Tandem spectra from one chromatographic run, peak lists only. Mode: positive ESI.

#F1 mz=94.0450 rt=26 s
[78.0371 10]
[80.0344 146]
[82.0138 1000]
[83.0143 120]
[83.0377 77]
[91.0140 18]
[91.9994 62]
[92.0521 16]

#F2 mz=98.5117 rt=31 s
[77.9987 78]
[80.0495 21]
[81.0336 35]
[81.0446 45]
[81.0699 20]
[82.0286 14]
[82.0651 80]
[87.0039 1000]
[90.9476 131]
[96.0090 73]

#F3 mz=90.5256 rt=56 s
[79.0179 1000]
[85.0182 22]
[88.0041 94]
[88.0231 525]

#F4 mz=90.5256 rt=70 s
[79.0179 1000]
[88.0040 83]
[88.0231 405]

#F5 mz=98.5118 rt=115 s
[77.9988 91]
[81.0700 12]
[87.0039 1000]
[90.9475 110]
[96.0091 83]

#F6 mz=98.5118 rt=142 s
[77.9988 95]
[81.0334 11]
[87.0040 1000]
[90.9476 120]
[96.0092 88]

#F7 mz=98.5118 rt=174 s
[77.9989 84]
[81.0448 13]
[87.0040 1000]
[90.9474 141]
[96.0092 120]

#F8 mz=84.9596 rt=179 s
[84.9597 1000]
[85.0284 188]
[85.0397 285]
[85.0478 114]
[85.0648 28]
[85.0760 114]
[85.0840 30]

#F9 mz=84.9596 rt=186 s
[84.9597 1000]
[85.0284 189]
[85.0396 290]
[85.0471 141]
[85.0647 79]
[85.0760 176]
[85.0839 37]

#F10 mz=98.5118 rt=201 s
[77.9990 99]
[81.0450 14]
[81.0700 26]
[85.0951 12]
[87.0040 1000]
[90.9476 154]
[96.0093 71]

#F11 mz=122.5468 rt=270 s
[79.0179 1000]
[81.0698 10]
[88.0230 436]
[95.0490 42]
[97.0281 12]
[105.0695 11]

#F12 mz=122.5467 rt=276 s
[79.0179 1000]
[79.0543 12]
[88.0230 390]
[95.0488 33]
[97.0282 13]

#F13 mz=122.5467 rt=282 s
[79.0179 1000]
[81.0698 12]
[85.0178 13]
[88.0230 424]
[95.0489 42]
[97.0282 11]
[105.0701 14]

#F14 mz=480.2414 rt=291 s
[86.0599 5]
[89.0596 6]
[91.0540 326]
[116.1067 13]
[133.0856 5]
[282.1244 6]
[301.1107 7]
[308.2942 10]
[339.2893 15]
[352.2029 132]
[388.1794 230]
[444.2652 21]
[480.2419 1000]

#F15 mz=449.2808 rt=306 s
[91.0540 215]
[92.0573 78]
[116.1067 5]
[269.1473 6]
[270.1505 11]
[337.1561 5]
[356.2159 95]
[357.2190 263]
[449.2816 1000]

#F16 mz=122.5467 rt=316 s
[79.0179 1000]
[81.0698 16]
[85.0179 14]
[88.0230 453]
[95.0491 41]
[105.0694 16]

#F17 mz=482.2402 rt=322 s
[89.0596 8]
[91.0540 256]
[92.0574 7]
[116.1067 6]
[125.0149 8]
[127.0117 8]
[227.2000 60]
[303.1080 32]
[310.3090 14]
[354.2180 13]
[356.2161 12]
[389.1840 9]
[390.1769 323]
[482.2394 1000]

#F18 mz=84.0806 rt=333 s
[84.0444 1000]
[84.0552 139]
[84.0808 728]

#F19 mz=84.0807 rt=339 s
[84.0443 1000]
[84.0556 128]
[84.0808 827]

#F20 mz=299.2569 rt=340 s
[81.0699 598]
[83.0855 901]
[85.1011 337]
[95.0853 823]
[97.1009 1000]
[99.0802 490]
[109.1009 485]
[111.1165 436]
[113.0958 328]
[123.1162 298]
[149.1322 277]
[245.2255 348]
[263.2361 306]
[299.2593 757]

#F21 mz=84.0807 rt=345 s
[84.0443 1000]
[84.0554 156]
[84.0807 866]

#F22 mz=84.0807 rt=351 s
[82.3624 25]
[84.0807 1000]

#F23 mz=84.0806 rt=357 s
[84.0443 1000]
[84.0555 198]
[84.0807 962]

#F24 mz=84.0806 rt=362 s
[77.8387 20]
[84.0808 1000]

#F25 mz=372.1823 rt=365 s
[103.9553 145]
[121.9659 1000]
[144.9818 511]
[162.9685 201]
[162.9813 50]
[180.9918 37]
[191.0128 50]
[194.9582 55]
[205.0282 110]
[219.0437 81]
[231.1164 108]
[233.0592 75]
[247.0750 54]
[261.0903 52]

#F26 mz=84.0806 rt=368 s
[81.3514 20]
[84.0807 1000]

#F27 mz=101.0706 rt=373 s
[101.0347 47]
[101.0708 1000]
[101.0787 312]
[101.1072 130]

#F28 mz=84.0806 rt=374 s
[84.0443 887]
[84.0555 314]
[84.0637 134]
[84.0807 1000]

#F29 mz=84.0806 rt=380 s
[82.0657 18]
[84.0807 1000]

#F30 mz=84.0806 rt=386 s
[76.8790 23]
[84.0807 1000]

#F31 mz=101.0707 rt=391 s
[101.0340 26]
[101.0708 1000]
[101.0787 187]
[101.1071 127]
[101.1149 28]

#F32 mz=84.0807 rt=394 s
[84.0444 570]
[84.0555 332]
[84.0634 161]
[84.0807 1000]

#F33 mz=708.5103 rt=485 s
[327.0771 130]
[383.1400 312]
[439.2023 557]
[495.2647 1000]
[551.3271 541]
[607.3898 640]
[663.4525 503]

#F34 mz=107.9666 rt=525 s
[81.0448 1000]
[97.1314 264]

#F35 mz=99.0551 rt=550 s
[82.0651 139]
[99.0551 1000]

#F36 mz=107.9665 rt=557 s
[81.0448 1000]
[92.1301 569]

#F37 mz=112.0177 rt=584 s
[79.9964 24]
[88.0041 87]
[89.0018 1000]
[97.0094 32]
[98.0070 381]
[100.0104 16]
[100.9564 13]

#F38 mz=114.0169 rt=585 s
[80.9313 16]
[81.9959 235]
[90.9477 12]
[91.0010 1000]
[100.0062 34]

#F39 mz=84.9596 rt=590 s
[84.9596 1000]
[85.0396 247]
[85.0477 42]
[85.0760 115]
[85.0841 15]

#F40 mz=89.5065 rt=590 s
[77.9988 129]
[87.0039 1000]

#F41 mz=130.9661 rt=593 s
[77.9988 142]
[87.0040 1000]
[88.0040 41]
[89.9397 29]
[90.9475 21]
[96.0091 54]
[97.0094 15]
[99.0135 26]
[107.9502 50]
[110.0198 14]
[113.9634 689]
[114.9659 16]
[125.9608 61]
[130.9661 27]

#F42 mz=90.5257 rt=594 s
[79.0179 1000]
[88.0041 312]
[88.0232 459]

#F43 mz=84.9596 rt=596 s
[84.9597 1000]
[85.0283 41]
[85.0396 126]
[85.0478 48]
[85.0647 13]
[85.0760 55]
[85.0842 19]

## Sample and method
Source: Homo sapiens
Mass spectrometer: Q Exactive
Method: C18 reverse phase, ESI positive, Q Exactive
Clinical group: no disease reported
Extract: methanol-water (1:1)
Material: tooth powder
Study: phase2 1000 teeth
Repository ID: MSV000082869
